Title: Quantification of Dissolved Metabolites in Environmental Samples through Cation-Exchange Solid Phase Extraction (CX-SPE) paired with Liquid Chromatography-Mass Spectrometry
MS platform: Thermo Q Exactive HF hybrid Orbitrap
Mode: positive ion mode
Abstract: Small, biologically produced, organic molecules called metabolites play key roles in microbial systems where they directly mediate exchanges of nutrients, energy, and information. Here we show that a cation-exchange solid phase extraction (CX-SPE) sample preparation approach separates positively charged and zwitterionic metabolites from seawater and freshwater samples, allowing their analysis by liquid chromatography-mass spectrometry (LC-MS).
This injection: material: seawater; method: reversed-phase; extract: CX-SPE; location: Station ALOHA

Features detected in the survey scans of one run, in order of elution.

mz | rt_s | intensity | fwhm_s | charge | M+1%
292.154 | 80 | 1.2e5 | 5 | - | -
303.141 | 80 | 1.2e5 | 4 | - | -
209.139 | 80 | 1.1e5 | 3 | - | -
99.014 | 80 | 8.6e4 | 4 | - | -
253.128 | 80 | 3.2e5 | 3 | - | -
170.081 | 80 | 1.6e5 | 5 | - | -
138.555 | 80 | 9.1e4 | 3 | - | -
231.120 | 80 | 8.4e4 | 3 | - | -
316.197 | 81 | 4.1e5 | 5 | 1 | 13
270.155 | 81 | 3.2e5 | 3 | - | -
127.076 | 81 | 2.0e5 | 8 | - | -
275.110 | 81 | 1.9e5 | 3 | - | -
258.080 | 81 | 1.1e5 | 3 | - | -
110.522 | 81 | 1.1e5 | 2 | - | -
173.128 | 81 | 8.1e4 | 5 | - | -
298.186 | 81 | 4.1e5 | 3 | 1 | 12
344.228 | 81 | 1.2e5 | 5 | - | -
127.047 | 81 | 1.0e5 | 4 | - | -
311.124 | 81 | 8.8e4 | 5 | - | -
222.076 | 82 | 4.6e5 | 2 | 1 | 11
162.055 | 82 | 4.0e5 | 3 | - | -
110.522 | 82 | 1.1e5 | 1 | - | -
204.065 | 82 | 1.1e5 | 3 | - | -
207.979 | 82 | 9.3e4 | 3 | - | -
246.054 | 82 | 8.5e4 | 3 | - | -
142.098 | 82 | 5.1e5 | 3 | - | -
497.036 | 82 | 4.7e5 | 2 | 1 | 20
298.006 | 82 | 3.6e5 | 3 | - | -
316.016 | 82 | 3.0e5 | 3 | 1 | 15
150.085 | 82 | 2.5e5 | 3 | - | -
183.102 | 82 | 2.3e5 | 3 | - | -
312.012 | 82 | 2.2e5 | 3 | - | -
332.998 | 82 | 2.1e5 | 4 | - | -
305.044 | 82 | 1.9e5 | 3 | - | -
326.001 | 82 | 1.9e5 | 3 | - | -
239.103 | 82 | 1.7e5 | 2 | - | -
218.048 | 82 | 1.6e5 | 2 | - | -
244.986 | 82 | 1.5e5 | 4 | - | -
327.039 | 82 | 1.4e5 | 3 | - | -
170.129 | 82 | 1.4e5 | 3 | - | -
279.995 | 82 | 1.3e5 | 3 | - | -
247.136 | 82 | 1.2e5 | 4 | - | -
394.989 | 82 | 1.1e5 | 4 | - | -
109.065 | 82 | 1.1e5 | 13 | - | -
513.009 | 82 | 1.0e5 | 1 | - | -
304.023 | 82 | 9.5e4 | 3 | - | -
330.022 | 82 | 9.0e4 | 2 | - | -
340.965 | 82 | 8.8e4 | 3 | - | -
452.116 | 82 | 8.7e4 | 1 | - | -
344.011 | 82 | 8.7e4 | 3 | - | -
493.078 | 82 | 8.4e4 | 3 | - | -
164.071 | 82 | 8.3e4 | 4 | - | -
235.075 | 82 | 7.9e4 | 2 | - | -
147.054 | 82 | 7.9e4 | 5 | - | -
151.075 | 82 | 7.8e4 | 24 | - | -
367.027 | 82 | 2.6e5 | 3 | - | -
143.082 | 82 | 1.5e5 | 3 | - | -
225.160 | 82 | 1.4e5 | 3 | - | -
326.217 | 82 | 1.2e5 | 5 | - | -
378.021 | 82 | 1.1e5 | 3 | - | -
353.997 | 82 | 1.1e5 | 3 | - | -
264.181 | 82 | 1.0e5 | 2 | - | -
280.154 | 82 | 9.6e4 | 16 | - | -
435.089 | 82 | 8.6e4 | 2 | - | -
346.071 | 82 | 8.3e4 | 3 | - | -
328.150 | 82 | 8.2e4 | 6 | - | -
480.010 | 82 | 8.0e4 | 2 | - | -
166.086 | 83 | 4.5e5 | 4 | - | -
252.144 | 83 | 1.4e5 | 3 | - | -
157.086 | 83 | 1.1e5 | 4 | - | -
107.061 | 83 | 9.3e4 | 3 | - | -
184.170 | 83 | 2.1e5 | 10 | - | -
97.040 | 83 | 1.6e5 | 3 | - | -
110.522 | 83 | 1.1e5 | 2 | - | -
307.129 | 83 | 9.7e4 | 5 | - | -
253.064 | 83 | 9.6e4 | 2 | - | -
113.060 | 84 | 3.8e5 | 5 | - | -
208.133 | 84 | 1.4e5 | 14 | - | -
199.108 | 84 | 8.9e4 | 4 | - | -
210.044 | 84 | 8.2e4 | 5 | - | -
143.070 | 84 | 1.4e5 | 5 | - | -
265.118 | 84 | 1.3e5 | 7 | - | -
178.050 | 84 | 8.3e4 | 5 | - | -
156.102 | 84 | 3.0e5 | 7 | - | -
110.522 | 84 | 1.4e5 | 3 | - | -
191.965 | 84 | 1.2e5 | 3 | - | -
134.036 | 84 | 1.1e5 | 3 | - | -
157.043 | 84 | 9.7e4 | 2 | - | -
226.039 | 85 | 1.6e5 | 3 | - | -
193.964 | 85 | 1.4e5 | 3 | - | -
137.060 | 85 | 1.1e5 | 12 | - | -
242.011 | 85 | 8.6e4 | 2 | - | -
127.039 | 85 | 1.4e5 | 6 | - | -
129.055 | 85 | 1.2e5 | 4 | - | -
156.113 | 85 | 7.9e4 | 2 | - | -
183.113 | 85 | 1.4e5 | 4 | - | -
168.066 | 85 | 1.1e5 | 11 | - | -
173.081 | 85 | 1.1e5 | 4 | - | -
142.080 | 85 | 1.0e5 | 2 | - | -
249.123 | 86 | 1.4e5 | 4 | - | -
239.175 | 86 | 3.5e5 | 2 | 1 | 12
350.012 | 86 | 3.1e5 | 3 | - | -
391.038 | 86 | 2.2e5 | 3 | 1 | 15
365.985 | 86 | 1.4e5 | 3 | - | -
155.045 | 87 | 1.6e5 | 4 | - | -
368.023 | 87 | 1.1e5 | 3 | - | -
160.133 | 87 | 8.2e4 | 3 | - | -
110.522 | 87 | 1.4e5 | 2 | - | -
236.164 | 87 | 1.2e5 | 5 | - | -
141.055 | 88 | 1.2e5 | 3 | - | -
330.212 | 88 | 9.8e4 | 2 | - | -
139.087 | 88 | 3.9e5 | 3 | - | -
183.149 | 88 | 1.9e5 | 3 | - | -
165.969 | 88 | 1.1e5 | 3 | - | -
163.971 | 88 | 1.1e5 | 3 | - | -
126.055 | 88 | 8.1e4 | 11 | - | -
155.118 | 89 | 2.0e5 | 3 | - | -
157.086 | 89 | 9.6e4 | 3 | - | -
110.522 | 89 | 1.4e5 | 3 | - | -
154.032 | 89 | 9.5e4 | 3 | - | -
155.053 | 89 | 9.0e4 | 6 | - | -
177.969 | 90 | 1.6e5 | 2 | - | -
175.971 | 90 | 1.5e5 | 2 | - | -
172.133 | 90 | 2.8e5 | 3 | - | -
226.053 | 90 | 8.5e4 | 225 | - | -
128.107 | 91 | 2.1e5 | 12 | - | -
219.105 | 91 | 1.6e5 | 3 | - | -
169.050 | 91 | 8.9e4 | 4 | - | -
231.120 | 91 | 8.2e4 | 3 | - | -
152.071 | 91 | 2.5e5 | 3 | - | -
209.139 | 91 | 1.5e5 | 3 | - | -
254.196 | 91 | 1.1e5 | 3 | - | -
210.149 | 91 | 3.4e5 | 4 | 1 | 12
142.080 | 91 | 8.7e4 | 2 | - | -
268.175 | 91 | 7.8e4 | 3 | - | -
138.091 | 92 | 2.7e5 | 4 | - | -
154.050 | 92 | 1.0e5 | 12 | - | -
123.117 | 92 | 8.3e4 | 6 | - | -
148.039 | 92 | 1.4e5 | 3 | - | -
110.522 | 92 | 1.2e5 | 3 | - | -
223.108 | 92 | 1.1e5 | 5 | - | -
179.128 | 92 | 2.0e5 | 3 | - | -
139.982 | 92 | 1.5e5 | 199 | - | -
224.186 | 92 | 9.9e4 | 3 | - | -
176.034 | 92 | 9.4e4 | 3 | - | -
293.150 | 93 | 8.8e4 | 3 | - | -
216.159 | 93 | 1.1e5 | 6 | - | -
146.081 | 93 | 8.5e4 | 4 | - | -
183.149 | 93 | 1.2e5 | 3 | - | -
147.102 | 94 | 7.8e4 | 3 | - | -
131.107 | 94 | 1.8e5 | 3 | - | -
166.144 | 94 | 1.2e5 | 4 | - | -
117.091 | 94 | 1.1e5 | 4 | - | -
141.091 | 95 | 3.0e5 | 3 | - | -
188.128 | 95 | 1.0e5 | 4 | - | -
173.129 | 95 | 1.0e5 | 3 | - | -
142.080 | 95 | 8.3e4 | 7 | - | -
113.096 | 95 | 3.0e5 | 3 | - | -
206.118 | 95 | 8.7e4 | 13 | - | -
309.108 | 95 | 7.9e4 | 4 | - | -
225.110 | 96 | 1.3e5 | 12 | - | -
168.138 | 96 | 7.9e4 | 9 | - | -
183.988 | 96 | 7.8e4 | 12 | - | -
260.001 | 96 | 9.2e4 | 66 | - | -
203.977 | 96 | 8.2e4 | 3 | - | -
167.107 | 96 | 2.7e5 | 15 | - | -
248.186 | 96 | 1.9e5 | 8 | - | -
253.967 | 96 | 1.3e5 | 3 | - | -
185.038 | 96 | 8.5e4 | 3 | - | -
110.522 | 97 | 1.5e5 | 3 | - | -
185.117 | 97 | 1.0e5 | 14 | - | -
292.154 | 97 | 1.8e5 | 4 | - | -
167.045 | 97 | 2.6e5 | 3 | 1 | 12
99.014 | 97 | 1.1e5 | 6 | - | -
131.930 | 97 | 9.1e4 | 111 | - | -
123.055 | 97 | 8.3e4 | 3 | - | -
96.081 | 98 | 1.4e5 | 4 | - | -
158.118 | 98 | 3.2e5 | 5 | - | -
159.149 | 98 | 2.0e5 | 4 | - | -
110.522 | 98 | 1.3e5 | 2 | - | -
327.174 | 98 | 9.8e4 | 4 | - | -
201.095 | 98 | 9.2e4 | 3 | - | -
110.060 | 98 | 3.6e5 | 8 | - | -
136.073 | 98 | 3.3e5 | 4 | - | -
161.065 | 98 | 1.9e5 | 3 | - | -
227.175 | 98 | 1.7e5 | 3 | - | -
126.555 | 98 | 9.1e4 | 4 | - | -
321.131 | 98 | 2.6e5 | 3 | - | -
113.006 | 98 | 8.1e4 | 3 | - | -
288.159 | 99 | 9.6e4 | 3 | - | -
268.118 | 99 | 1.0e5 | 4 | - | -
360.223 | 99 | 1.7e5 | 5 | - | -
218.138 | 99 | 1.6e5 | 4 | - | -
182.118 | 100 | 1.4e5 | 6 | - | -
229.126 | 100 | 1.3e5 | 4 | - | -
258.116 | 100 | 1.2e5 | 4 | - | -
367.005 | 100 | 7.8e4 | 4 | - | -
392.059 | 100 | 2.0e5 | 4 | - | -
110.522 | 100 | 1.3e5 | 2 | - | -
369.043 | 100 | 1.2e5 | 3 | - | -
111.969 | 100 | 1.9e5 | 184 | - | -
174.055 | 100 | 1.2e5 | 4 | - | -
351.032 | 101 | 2.4e5 | 4 | - | -
342.212 | 101 | 1.7e5 | 3 | - | -
314.181 | 101 | 4.4e5 | 3 | 1 | 13
297.154 | 101 | 1.4e5 | 3 | - | -
253.165 | 101 | 8.9e4 | 4 | - | -
115.076 | 101 | 3.6e5 | 9 | - | -
110.522 | 101 | 1.5e5 | 3 | - | -
319.136 | 101 | 1.1e5 | 2 | - | -
192.538 | 101 | 7.9e4 | 3 | - | -
111.044 | 102 | 3.6e5 | 4 | - | -
132.004 | 102 | 1.4e5 | 131 | - | -
265.069 | 102 | 1.4e5 | 3 | - | -
213.110 | 102 | 1.4e5 | 4 | - | -
191.128 | 102 | 1.1e5 | 4 | - | -
99.014 | 102 | 1.0e5 | 3 | - | -
180.066 | 102 | 9.7e4 | 4 | - | -
236.186 | 102 | 1.4e5 | 4 | - | -
267.983 | 102 | 1.1e5 | 3 | - | -
294.206 | 102 | 1.1e5 | 6 | - | -
139.075 | 103 | 1.5e5 | 14 | - | -
180.990 | 103 | 9.3e4 | 191 | - | -
243.170 | 103 | 8.3e4 | 4 | - | -
184.540 | 103 | 1.5e5 | 119 | - | -
190.144 | 103 | 1.3e5 | 4 | - | -
258.170 | 103 | 5.1e5 | 3 | 1 | 13
111.056 | 104 | 1.7e5 | 4 | - | -
99.014 | 104 | 8.8e4 | 4 | - | -
223.154 | 104 | 8.4e4 | 6 | - | -
265.118 | 105 | 8.5e4 | 4 | - | -
176.071 | 106 | 9.8e4 | 4 | - | -
193.144 | 106 | 4.1e5 | 6 | 1 | 13
238.201 | 106 | 4.1e5 | 6 | 1 | 12
125.060 | 106 | 3.7e5 | 3 | - | -
160.133 | 106 | 7.9e4 | 5 | - | -
166.086 | 106 | 1.8e5 | 7 | - | -
210.170 | 106 | 1.1e5 | 6 | - | -
143.070 | 106 | 1.1e5 | 4 | - | -
223.957 | 106 | 4.4e5 | 3 | - | -
99.014 | 106 | 9.1e4 | 3 | - | -
237.936 | 106 | 9.0e4 | 2 | - | -
141.102 | 106 | 8.3e4 | 3 | - | -
113.060 | 107 | 4.7e5 | 4 | 1 | 8
211.957 | 107 | 9.5e4 | 3 | - | -
113.096 | 108 | 1.4e5 | 4 | - | -
197.128 | 108 | 1.2e5 | 4 | - | -
183.989 | 108 | 9.7e4 | 24 | - | -
93.070 | 108 | 9.1e4 | 7 | - | -
231.170 | 108 | 8.7e4 | 3 | - | -
117.102 | 109 | 3.1e5 | 5 | - | -
130.159 | 109 | 2.3e5 | 4 | - | -
245.150 | 109 | 8.2e4 | 3 | - | -
129.091 | 110 | 4.5e5 | 4 | 1 | 8
99.014 | 110 | 8.5e4 | 2 | - | -
111.081 | 110 | 3.4e5 | 4 | - | -
121.029 | 110 | 1.1e5 | 3 | - | -
374.239 | 110 | 9.4e4 | 4 | - | -
97.065 | 111 | 3.7e5 | 5 | - | -
110.522 | 112 | 1.3e5 | 6 | - | -
224.128 | 112 | 1.3e5 | 4 | - | -
149.117 | 112 | 1.1e5 | 5 | - | -
246.170 | 113 | 1.5e5 | 4 | - | -
140.071 | 113 | 1.0e5 | 4 | - | -
99.014 | 113 | 9.3e4 | 4 | - | -
163.039 | 113 | 8.1e4 | 6 | - | -
154.050 | 114 | 1.2e5 | 18 | - | -
110.522 | 114 | 1.3e5 | 1 | - | -
351.032 | 114 | 1.2e5 | 4 | - | -
155.070 | 115 | 1.2e5 | 4 | - | -
172.133 | 115 | 2.8e5 | 4 | - | -
392.059 | 115 | 9.4e4 | 4 | - | -
168.066 | 115 | 9.7e4 | 16 | - | -
99.014 | 115 | 9.1e4 | 11 | - | -
274.122 | 116 | 1.7e5 | 147 | - | -
216.096 | 116 | 3.1e5 | 35 | - | -
157.086 | 116 | 1.2e5 | 7 | - | -
210.113 | 117 | 2.1e5 | 6 | - | -
165.091 | 117 | 8.8e4 | 20 | - | -
183.102 | 117 | 2.6e5 | 4 | 1 | 11
131.118 | 117 | 1.5e5 | 4 | - | -
148.522 | 117 | 1.1e5 | 4 | - | -
298.223 | 117 | 9.1e4 | 4 | - | -
270.191 | 117 | 1.3e5 | 4 | - | -
160.030 | 118 | 9.5e4 | 5 | - | -
275.147 | 118 | 9.1e4 | 4 | - | -
284.170 | 119 | 1.0e5 | 4 | - | -
203.139 | 120 | 1.0e5 | 3 | - | -
171.065 | 120 | 1.1e5 | 4 | - | -
272.233 | 120 | 8.9e4 | 4 | - | -
152.071 | 120 | 1.6e5 | 4 | - | -
230.085 | 121 | 2.7e5 | 4 | - | -
178.050 | 121 | 1.6e5 | 4 | - | -
164.534 | 121 | 8.2e4 | 4 | - | -
190.097 | 122 | 1.5e5 | 3 | - | -
246.008 | 122 | 1.6e5 | 5 | - | -
153.026 | 122 | 1.1e5 | 5 | - | -
139.091 | 122 | 1.1e5 | 3 | - | -
228.105 | 122 | 1.1e5 | 15 | - | -
294.081 | 122 | 1.1e5 | 4 | - | -
142.552 | 122 | 8.8e4 | 3 | - | -
154.060 | 122 | 1.9e5 | 3 | - | -
152.095 | 122 | 1.8e5 | 3 | - | -
167.034 | 122 | 1.7e5 | 6 | - | -
145.055 | 122 | 1.1e5 | 3 | - | -
253.055 | 122 | 1.0e5 | 3 | - | -
170.105 | 123 | 2.2e5 | 3 | - | -
144.021 | 123 | 1.6e5 | 6 | - | -
165.568 | 123 | 1.5e5 | 3 | - | -
190.078 | 123 | 1.6e5 | 3 | - | -
155.529 | 123 | 9.6e4 | 5 | - | -
233.129 | 123 | 1.5e5 | 4 | - | -
113.096 | 123 | 8.9e4 | 5 | - | -
199.094 | 124 | 1.8e5 | 4 | - | -
101.060 | 124 | 1.9e5 | 6 | - | -
198.149 | 125 | 2.7e5 | 8 | 1 | 12
116.107 | 125 | 2.9e5 | 6 | - | -
97.515 | 125 | 1.1e5 | 73 | - | -
163.050 | 125 | 8.7e4 | 4 | - | -
151.075 | 125 | 8.2e4 | 6 | - | -
142.123 | 126 | 9.6e4 | 28 | - | -
105.034 | 126 | 3.2e5 | 3 | - | -
142.047 | 126 | 1.1e5 | 3 | - | -
130.539 | 126 | 9.7e4 | 4 | - | -
91.055 | 127 | 4.4e5 | 5 | 1 | 7
110.522 | 127 | 1.3e5 | 5 | - | -
99.014 | 127 | 9.5e4 | 4 | - | -
365.157 | 127 | 2.3e5 | 5 | - | -
183.078 | 127 | 9.0e4 | 4 | - | -
350.187 | 128 | 2.5e5 | 6 | 1 | 12
188.563 | 128 | 2.2e5 | 42 | - | -
136.076 | 128 | 1.8e5 | 4 | - | -
294.206 | 128 | 7.8e4 | 5 | - | -
404.249 | 128 | 1.1e5 | 6 | - | -
121.029 | 129 | 9.2e4 | 4 | - | -
183.989 | 129 | 8.0e4 | 89 | - | -
110.522 | 130 | 1.4e5 | 2 | - | -
212.165 | 130 | 4.0e5 | 5 | 1 | 13
224.071 | 130 | 1.2e5 | 3 | - | -
386.239 | 130 | 8.9e4 | 4 | - | -
173.071 | 130 | 8.3e4 | 201 | - | -
358.207 | 131 | 3.9e5 | 3 | 1 | 17
129.052 | 131 | 1.4e5 | 94 | - | -
222.149 | 131 | 8.3e4 | 6 | - | -
232.928 | 131 | 7.9e4 | 125 | - | -
110.522 | 131 | 1.3e5 | 3 | - | -
237.972 | 131 | 8.7e4 | 3 | - | -
99.014 | 131 | 1.0e5 | 4 | - | -
228.172 | 133 | 3.1e5 | 4 | - | -
210.149 | 133 | 1.9e5 | 4 | - | -
300.264 | 133 | 1.3e5 | 4 | - | -
110.009 | 133 | 8.9e4 | 144 | - | -
176.013 | 133 | 2.6e5 | 302 | - | -
475.326 | 133 | 2.4e5 | 4 | 1 | 23
453.344 | 133 | 2.3e5 | 3 | 1 | 23
174.091 | 133 | 1.7e5 | 4 | - | -
265.131 | 133 | 1.5e5 | 4 | - | -
162.583 | 133 | 1.1e5 | 3 | - | -
326.280 | 133 | 9.1e4 | 4 | - | -
311.128 | 133 | 8.6e4 | 4 | - | -
208.133 | 134 | 2.2e5 | 9 | - | -
110.522 | 134 | 1.5e5 | 1 | - | -
161.071 | 134 | 1.2e5 | 4 | - | -
222.512 | 134 | 8.9e4 | 9 | - | -
172.956 | 134 | 3.4e5 | 392 | - | -
110.522 | 135 | 1.6e5 | 2 | - | -
238.180 | 135 | 1.1e5 | 4 | - | -
149.940 | 135 | 1.5e5 | 127 | - | -
162.058 | 135 | 8.7e4 | 4 | - | -
222.076 | 136 | 8.9e4 | 10 | - | -
126.091 | 136 | 1.2e5 | 5 | - | -
127.112 | 136 | 8.2e4 | 4 | - | -
109.102 | 137 | 2.4e5 | 4 | - | -
156.102 | 137 | 1.4e5 | 4 | - | -
174.112 | 138 | 1.4e5 | 3 | - | -
280.064 | 140 | 1.2e5 | 3 | - | -
174.055 | 141 | 1.5e5 | 4 | - | -
99.014 | 141 | 9.4e4 | 9 | - | -
133.028 | 141 | 1.2e5 | 4 | - | -
197.097 | 142 | 2.8e5 | 4 | - | -
179.086 | 142 | 9.8e4 | 4 | - | -
151.091 | 143 | 3.1e5 | 4 | 1 | 18
110.522 | 143 | 1.5e5 | 4 | - | -
213.925 | 143 | 7.8e4 | 5 | - | -
99.014 | 143 | 1.0e5 | 8 | - | -
127.021 | 143 | 1.7e5 | 4 | - | -
294.206 | 143 | 1.5e5 | 3 | 1 | 23
418.265 | 143 | 1.0e5 | 4 | - | -
298.042 | 143 | 9.0e4 | 130 | - | -
115.076 | 146 | 1.6e5 | 5 | - | -
219.113 | 146 | 9.7e4 | 5 | - | -
166.050 | 147 | 9.7e4 | 8 | - | -
222.149 | 148 | 1.5e5 | 10 | - | -
237.972 | 149 | 1.0e5 | 4 | - | -
217.107 | 149 | 1.1e5 | 4 | - | -
127.075 | 150 | 2.2e5 | 6 | - | -
110.522 | 151 | 1.4e5 | 9 | - | -
153.000 | 151 | 1.1e5 | 6 | - | -
210.149 | 151 | 8.0e4 | 8 | - | -
187.144 | 152 | 1.7e5 | 3 | - | -
